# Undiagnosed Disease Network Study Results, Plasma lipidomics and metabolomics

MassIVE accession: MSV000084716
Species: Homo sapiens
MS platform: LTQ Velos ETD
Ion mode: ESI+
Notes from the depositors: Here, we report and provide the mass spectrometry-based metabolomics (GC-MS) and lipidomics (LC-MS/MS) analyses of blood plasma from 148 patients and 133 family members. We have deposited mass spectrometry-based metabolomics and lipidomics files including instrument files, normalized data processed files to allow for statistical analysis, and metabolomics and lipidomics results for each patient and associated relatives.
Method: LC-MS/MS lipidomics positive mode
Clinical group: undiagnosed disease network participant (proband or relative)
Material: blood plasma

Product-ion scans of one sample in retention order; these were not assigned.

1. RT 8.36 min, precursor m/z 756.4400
strong (>30%): 669.279 671.226 713.548 738.647 739.494
medium (5-30%): 221.145 341.658 358.368 385.961 442.329 516.047 524.402 537.401 538.293 551.034 592.398 620.000 621.243 634.870 635.535 636.369 637.434 667.909 672.060 693.195 694.419 696.404 697.430 698.311 703.644 721.534 725.449 737.506 747.192 748.139
weak (<5%): 471.523

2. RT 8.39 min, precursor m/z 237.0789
strong (>30%): 178.963 195.204 219.089
medium (5-30%): 95.096 105.108 123.117 133.071 136.963 147.113 152.992 159.081 161.070 163.046 177.173 191.152 201.179 202.126
weak (<5%): 87.073 135.048 154.981 220.045

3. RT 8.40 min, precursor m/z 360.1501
strong (>30%): 343.246
medium (5-30%): 121.005 187.089 224.177 240.255 247.312 275.002 287.315 290.263 300.229 301.113 311.246 311.883 314.340 328.866 342.410 343.955
weak (<5%): 96.105 107.123 154.952 177.217 191.238 193.238 226.978 233.252 286.172 288.306 298.215 323.852 338.090

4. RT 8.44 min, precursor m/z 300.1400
strong (>30%): 282.201 283.201
medium (5-30%): 114.040 167.103 207.058 210.015 240.178 242.215 264.200 267.144
weak (<5%): 69.061 81.105 100.018 108.038 124.840 151.970 164.881 168.000 169.047 179.094 193.220 195.155 200.200 217.989 219.165 223.099 224.976 226.155 227.081 244.194 246.075 254.918 265.290 267.916

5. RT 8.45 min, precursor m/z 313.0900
strong (>30%): 209.029 225.026 225.039 227.040 243.034 271.166
medium (5-30%): 91.038 107.052 181.082 207.032 208.032 211.008 223.026 224.027 226.043 230.140 241.038 242.037
weak (<5%): 95.085 97.101 109.101 133.035 141.840 175.852 178.002 192.918 193.810 267.859

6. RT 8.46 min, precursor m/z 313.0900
strong (>30%): 281.208 299.198
medium (5-30%): 209.110 225.122 263.212 267.335 271.258 295.286
weak (<5%): 85.122 121.054 122.075 123.090 125.157 169.144 179.077 181.145 183.117 195.195 197.036 207.151 211.068 213.178 215.213 223.074 227.234 235.297 236.267 237.168 239.279 253.173 254.053 255.276 257.259 265.273 272.252 282.212

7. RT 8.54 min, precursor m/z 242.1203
strong (>30%): 182.161 224.208
medium (5-30%): 80.988 125.018 128.147 154.078 164.205 169.102 181.163 183.206 196.126 200.069 206.165 207.209 214.247 225.220
weak (<5%): 70.090 73.033 98.134 104.070 108.991 124.092 139.995 143.076 184.145 185.020 186.204 197.092 198.110 199.069 213.253 215.031 237.199

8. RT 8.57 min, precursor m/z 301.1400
strong (>30%): 301.143
weak (<5%): 240.232 245.079

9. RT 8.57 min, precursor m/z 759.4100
strong (>30%): 401.209 701.357
medium (5-30%): 184.073 241.062 245.094
weak (<5%): 94.963 106.981 178.943 189.033 199.255 221.081 283.264 301.156 302.893 371.198 402.870 444.278 645.295 687.039

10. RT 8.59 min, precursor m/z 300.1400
strong (>30%): 225.947 281.998 283.341
medium (5-30%): 96.064 106.098 109.077 113.106 127.096 149.107 150.172 167.974 195.085 195.907 200.162 201.999 204.201 207.175 208.057 212.204 214.259 239.797 254.214 257.234 273.086 284.266
weak (<5%): 100.130 110.954 120.088 137.004 140.080 148.116 174.973 188.093 201.097 243.984 258.098

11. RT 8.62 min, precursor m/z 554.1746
strong (>30%): 296.147 297.209 313.163 371.058 494.337 511.205 519.187 535.285 536.362 537.262
medium (5-30%): 288.039 295.157 298.128 372.067 421.038 437.265 439.237 449.323 459.966 463.439 464.699 465.399 468.202 469.164 477.352 487.348 491.180 492.219 493.267 495.294 496.225 497.098 518.357 521.260 522.474 545.039

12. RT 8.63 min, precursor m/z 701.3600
strong (>30%): 401.209
medium (5-30%): 189.031 241.063 245.094 701.358
weak (<5%): 184.073 297.125 301.156 315.136 345.146 371.197

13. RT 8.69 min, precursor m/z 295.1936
strong (>30%): 263.209 277.214
medium (5-30%): 123.050 149.139 165.146 177.128 193.094 207.028 221.174 231.267 233.254 235.129 237.199 239.187 249.261 259.212 276.272 278.222
weak (<5%): 95.073 98.911 109.122 111.062 124.988 135.160 137.038 139.053 151.159 155.108 169.106 179.232 213.141 223.266 241.235 251.282 265.312 267.307

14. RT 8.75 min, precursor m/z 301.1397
strong (>30%): 301.143
weak (<5%): 106.065 240.232

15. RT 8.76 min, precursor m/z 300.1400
strong (>30%): 282.195 283.069 300.141
medium (5-30%): 100.063 129.091 163.126 165.056 167.025 168.023 175.005 184.020 225.189 226.207 229.144 240.057 242.149 254.147 264.084 268.243
weak (<5%): 92.986 99.037 102.987 106.080 108.089 114.021 123.884 128.029 149.007 153.991 156.044 171.002 181.188 217.118 220.169 236.053 238.120

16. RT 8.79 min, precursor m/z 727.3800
strong (>30%): 667.413 669.352 691.303 709.338
medium (5-30%): 184.025 379.304 407.155 427.172 471.170 529.363 537.381 546.405 547.360 591.456 606.498 609.356 611.273 613.370 615.414 629.376 639.487 641.716 642.455 645.518 650.386 651.436 664.352 666.336 668.404 679.521 681.098 682.047 695.285 698.408 708.419 710.567

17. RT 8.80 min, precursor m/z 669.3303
strong (>30%): 313.120 369.183 557.207 613.269 669.332
medium (5-30%): 181.026 245.094 283.109 370.186 558.209 614.274
weak (<5%): 147.117 175.016 189.031 227.047 231.078 239.047 241.063 257.057 295.110 297.125 314.124 327.136 339.172 353.188 383.198 501.144

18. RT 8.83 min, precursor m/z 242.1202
strong (>30%): 200.069 224.062 225.133
medium (5-30%): 126.164 142.052 154.144 169.041 179.098 181.198 182.057 183.027 184.219 200.781 210.056 223.218
weak (<5%): 84.021 88.095 100.101 109.147 123.158 124.134 127.046 128.055 137.036 140.087 155.110 171.089 176.105 197.254 197.952 205.141 212.090 214.112

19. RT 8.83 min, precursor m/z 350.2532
strong (>30%): 171.120
medium (5-30%): 115.094 133.104 143.089 218.157 350.254
weak (<5%): 117.073 135.084 144.120

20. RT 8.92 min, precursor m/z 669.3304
strong (>30%): 313.120 369.182 557.206 613.268 669.330
medium (5-30%): 181.026 245.094 283.109
weak (<5%): 175.015 189.031 227.047 231.078 241.062 257.058 295.110 297.125 327.134 339.172 353.187 383.198 501.145

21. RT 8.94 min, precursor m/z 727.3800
strong (>30%): 327.292 642.110 669.432 709.422
medium (5-30%): 184.120 328.293 329.259 339.266 365.783 367.271 373.126 421.459 423.767 443.163 444.415 445.094 449.254 485.209 497.474 597.549 614.377 637.270 639.177 652.484 666.844 667.655 668.554 691.196 693.532 695.222 698.381 699.302 703.503 705.794 708.497 710.575

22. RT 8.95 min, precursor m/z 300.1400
strong (>30%): 283.286
medium (5-30%): 113.087 168.099 225.787 240.196 245.250 254.276 264.211 268.241
weak (<5%): 123.113 128.148 146.182 179.148 211.172 212.113 219.133 230.273 237.193 242.212 244.140

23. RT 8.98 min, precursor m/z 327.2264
strong (>30%): 251.140 267.107 285.072 309.236
medium (5-30%): 93.028 98.888 123.069 124.016 133.100 137.015 164.100 174.184 175.073 179.112 181.094 189.179 195.122 197.104 203.164 211.010 213.152 221.228 235.191 238.931 242.164 249.271 253.303 280.291 281.349 282.333 284.105 295.269 299.316 302.706 303.379 308.242

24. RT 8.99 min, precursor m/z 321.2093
strong (>30%): 303.223
medium (5-30%): 99.045 109.144 121.052 123.021 133.028 137.103 147.028 163.118 167.176 176.990 179.094 191.089 195.153 211.231 219.251 221.212 223.248 246.983 261.145 262.237 263.197 275.237 279.277 285.059 293.235 304.237
weak (<5%): 180.041 209.194 257.220 258.236 267.271 277.247 278.168 286.168 291.053

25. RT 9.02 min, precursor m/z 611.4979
strong (>30%): 329.190 355.023 355.976 418.329 526.283 551.139 553.370 558.322 593.381 594.391
medium (5-30%): 278.952 281.084 296.979 307.277 393.333 417.184 423.211 437.076 440.232 443.013 448.995 461.280 470.499 510.314 513.042 523.434 525.598 535.266 546.107 552.238 554.932 575.186 576.390 579.302 584.313 592.465

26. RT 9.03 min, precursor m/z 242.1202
strong (>30%): 182.034 224.071 225.119
medium (5-30%): 97.024 106.100 123.064 133.940 168.206 179.113 183.082 196.189 197.054 200.044 207.144 209.990 213.169 214.005 223.244
weak (<5%): 109.126 112.959 136.907 138.180 141.032 142.085 149.099 154.167 157.037 162.119 170.997 177.827 183.999 197.872 199.084 206.205 211.822 215.017

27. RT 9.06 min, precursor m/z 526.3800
strong (>30%): 104.107 184.073 185.077 526.376
medium (5-30%): 105.110 186.078 508.366
weak (<5%): 106.110 125.000 258.109 259.114 343.311 507.363

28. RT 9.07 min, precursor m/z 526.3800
strong (>30%): 507.360 508.341
medium (5-30%): 184.012 185.011 186.034 506.393

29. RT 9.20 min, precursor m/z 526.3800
strong (>30%): 104.107 184.073 185.077 526.377
medium (5-30%): 105.110 186.078 508.367
weak (<5%): 106.111 125.000 258.109 259.112 260.114 342.310 343.310 449.293

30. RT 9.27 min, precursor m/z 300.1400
strong (>30%): 282.259 283.153
medium (5-30%): 99.098 109.056 114.130 122.999 125.974 183.046 221.757 226.024 240.207 242.215 252.960 254.048 255.244 258.017 258.945 264.201 268.296
weak (<5%): 78.968 106.103 109.906 111.994 117.110 121.902 150.840 177.103 187.834 200.992 210.099 214.927 225.270 265.157 267.021 294.807

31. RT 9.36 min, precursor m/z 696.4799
strong (>30%): 611.170 664.420 679.403
medium (5-30%): 309.207 526.269 612.149 636.257 637.376 638.337 678.386
weak (<5%): 171.102 199.001 227.208 338.288 400.741 417.349 422.366 431.400 440.203 441.409 490.095 511.336 527.364 543.352 560.292 581.799 593.233 622.367 635.070 639.069 640.339 643.345 652.184 660.177 661.368 680.132

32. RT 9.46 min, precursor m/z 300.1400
strong (>30%): 282.053 283.160
medium (5-30%): 97.134 106.019 145.874 167.998 195.141 200.145 214.178 215.208 237.130 240.278 241.260 258.220 264.167 268.260 270.153
weak (<5%): 83.029 112.006 190.098 244.021 246.190 254.209 256.245

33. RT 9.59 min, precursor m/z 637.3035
strong (>30%): 336.971 393.049 525.201 581.200
medium (5-30%): 306.941 363.212 413.028 449.185 469.066
weak (<5%): 315.127 371.096

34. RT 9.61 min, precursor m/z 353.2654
strong (>30%): 109.040 151.147 230.139 265.136 295.179 317.366 335.349
medium (5-30%): 83.118 108.084 111.073 123.054 137.121 148.107 165.162 175.224 178.887 193.119 194.097 203.096 205.035 211.087 219.155 220.245 233.213 237.159 239.155 253.205 255.091 261.286 279.319 291.156 293.294 307.165 309.362 311.302 319.264

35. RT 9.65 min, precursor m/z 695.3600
strong (>30%): 610.135 621.414 677.364
medium (5-30%): 271.120 297.119 299.223 325.124 358.188 364.895 367.103 397.155 451.227 453.018 457.178 466.948 471.167 535.518 548.265 552.325 559.082 575.275 578.464 597.397 611.150 632.202 635.269 636.183 637.276 638.366 647.545 651.333 659.186 660.081 664.710 676.519 678.259

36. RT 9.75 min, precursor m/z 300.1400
strong (>30%): 240.215 265.067 282.277 283.131
medium (5-30%): 100.995 102.060 114.086 126.071 165.158 166.082 168.030 185.892 191.050 199.247 208.188 226.198 236.295 237.236 254.062 255.151 267.319 283.884
weak (<5%): 80.998 121.090 147.060 149.945 213.037 215.001 227.167 256.104 264.131

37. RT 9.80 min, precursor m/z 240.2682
strong (>30%): 83.112 97.125 111.063 181.077 222.168 223.063
medium (5-30%): 67.076 71.092 84.945 99.035 111.881 125.045 134.020 140.104 151.174 152.071 153.006 179.955 198.105 204.042
weak (<5%): 81.022 110.009 126.062 138.037 142.064 165.188 166.057 177.064 183.956 190.024 197.038 198.995 221.173 232.004 237.126

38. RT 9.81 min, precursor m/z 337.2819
strong (>30%): 262.203
medium (5-30%): 319.174
weak (<5%): 235.189 249.210 253.177 263.048 277.274 291.304 301.211 305.306

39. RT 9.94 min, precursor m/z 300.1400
strong (>30%): 282.080 283.198
medium (5-30%): 167.951 192.141 214.843 226.172 236.111 241.955 254.201 264.094 265.256 269.214
weak (<5%): 93.116 98.001 106.123 114.012 139.054 140.079 154.915 166.081 185.117 194.100 195.147 212.061 222.130 224.015 237.046 240.246 241.030 245.013 255.071 257.029 258.049 258.928 272.101 286.254

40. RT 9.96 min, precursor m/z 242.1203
strong (>30%): 182.047 224.181 225.069
medium (5-30%): 113.062 123.991 128.105 153.177 155.084 158.090 167.154 168.209 185.161 196.090 198.135 200.042 205.997 207.116 208.148 212.068 213.092 223.165
weak (<5%): 121.024 135.064 137.966 142.108 146.070 150.989 154.127 171.132 189.214 194.187 196.791 199.078 205.235 215.125 219.272
